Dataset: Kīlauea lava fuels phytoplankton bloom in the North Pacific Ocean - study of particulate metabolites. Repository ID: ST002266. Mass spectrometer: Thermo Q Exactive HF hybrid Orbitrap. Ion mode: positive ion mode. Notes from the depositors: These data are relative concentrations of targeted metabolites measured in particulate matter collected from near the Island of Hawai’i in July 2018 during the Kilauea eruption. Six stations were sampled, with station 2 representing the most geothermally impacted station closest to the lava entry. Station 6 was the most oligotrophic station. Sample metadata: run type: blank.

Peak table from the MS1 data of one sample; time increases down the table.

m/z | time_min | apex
160.0304 | 4.49 | 8.2e4
280.1756 | 4.49 | 6.6e4
580.3543 | 4.49 | 5.6e4
263.1489 | 4.49 | 4.1e4
149.0234 | 4.50 | 4.4e5
102.0275 | 4.50 | 4.7e4
525.2886 | 4.50 | 3.1e4
123.0458 | 4.51 | 6.1e4
548.3645 | 4.51 | 5.5e4
111.5379 | 4.51 | 3.8e4
177.1274 | 4.51 | 3.3e4
111.0206 | 4.51 | 6.1e5
503.3064 | 4.51 | 1.1e5
222.5792 | 4.51 | 5.3e4
111.5222 | 4.51 | 5.2e4
214.0639 | 4.51 | 3.1e4
174.9946 | 4.53 | 1.3e5
216.0953 | 4.54 | 9.1e4
119.0857 | 4.54 | 3.3e4
123.0457 | 4.54 | 5.8e4
156.9907 | 4.55 | 2.8e5
312.9431 | 4.55 | 6.3e4
144.9687 | 4.55 | 3.6e4
348.9327 | 4.55 | 3.3e4
249.1536 | 4.55 | 1.0e5
302.9143 | 4.55 | 5.5e4
173.9578 | 4.55 | 3.5e4
111.0206 | 4.56 | 6.5e5
232.1270 | 4.56 | 3.9e4
111.5219 | 4.56 | 6.1e4
144.9937 | 4.56 | 3.4e4
214.1152 | 4.57 | 3.2e4
534.3126 | 4.58 | 1.9e5
200.9913 | 4.58 | 6.7e4
190.0582 | 4.58 | 3.1e4
172.9963 | 4.59 | 3.3e4
111.5219 | 4.59 | 5.4e4
385.3175 | 4.60 | 9.2e4
212.1646 | 4.60 | 5.6e4
111.5220 | 4.61 | 5.5e4
123.0458 | 4.62 | 6.3e4
182.1904 | 4.62 | 4.0e4
330.2037 | 4.62 | 3.4e4
99.0141 | 4.64 | 5.4e4
216.0963 | 4.64 | 8.9e4
169.0088 | 4.64 | 6.5e4
127.9669 | 4.64 | 4.2e4
119.0857 | 4.64 | 3.1e4
185.1173 | 4.65 | 3.7e4
307.9109 | 4.65 | 3.7e4
102.0410 | 4.66 | 5.3e4
548.2917 | 4.66 | 3.9e4
144.9699 | 4.66 | 3.4e4
156.9907 | 4.67 | 2.6e5
123.0458 | 4.67 | 5.1e4
112.0376 | 4.67 | 3.2e4
111.0206 | 4.68 | 6.3e5
120.0239 | 4.68 | 5.1e5
202.1437 | 4.68 | 3.3e4
222.5807 | 4.70 | 4.4e4
211.1126 | 4.70 | 3.9e4
111.5377 | 4.70 | 3.3e4
193.1021 | 4.71 | 2.8e5
192.0958 | 4.71 | 4.2e4
186.0187 | 4.71 | 3.4e4
194.1064 | 4.71 | 3.1e4
102.0275 | 4.73 | 4.5e4
119.0855 | 4.73 | 3.3e4
156.9907 | 4.75 | 2.5e5
123.0458 | 4.75 | 7.2e4
143.0605 | 4.75 | 3.7e4
99.0142 | 4.75 | 5.7e4
111.5221 | 4.75 | 5.6e4
175.9131 | 4.76 | 3.2e4
506.2997 | 4.77 | 1.3e5
119.0857 | 4.77 | 3.1e4
547.3330 | 4.78 | 6.9e4
276.9889 | 4.78 | 3.1e4
111.5380 | 4.79 | 4.0e4
263.1693 | 4.79 | 3.9e4
156.9907 | 4.80 | 2.5e5
166.0801 | 4.80 | 1.1e5
117.0281 | 4.80 | 3.3e4
214.1801 | 4.81 | 1.2e5
232.1908 | 4.81 | 6.8e4
229.1639 | 4.81 | 7.1e4
192.0958 | 4.81 | 6.0e4
298.1924 | 4.82 | 5.3e4
193.1021 | 4.82 | 6.6e4
139.9879 | 4.83 | 2.9e5
158.9861 | 4.83 | 1.3e5
123.0459 | 4.83 | 7.1e4
119.0857 | 4.83 | 3.7e4
172.9962 | 4.83 | 3.6e4
111.5223 | 4.84 | 7.4e4
170.4694 | 4.84 | 3.2e4
112.0183 | 4.85 | 3.1e5
185.1172 | 4.85 | 3.6e4
201.1122 | 4.85 | 3.1e4
169.9977 | 4.85 | 5.2e4
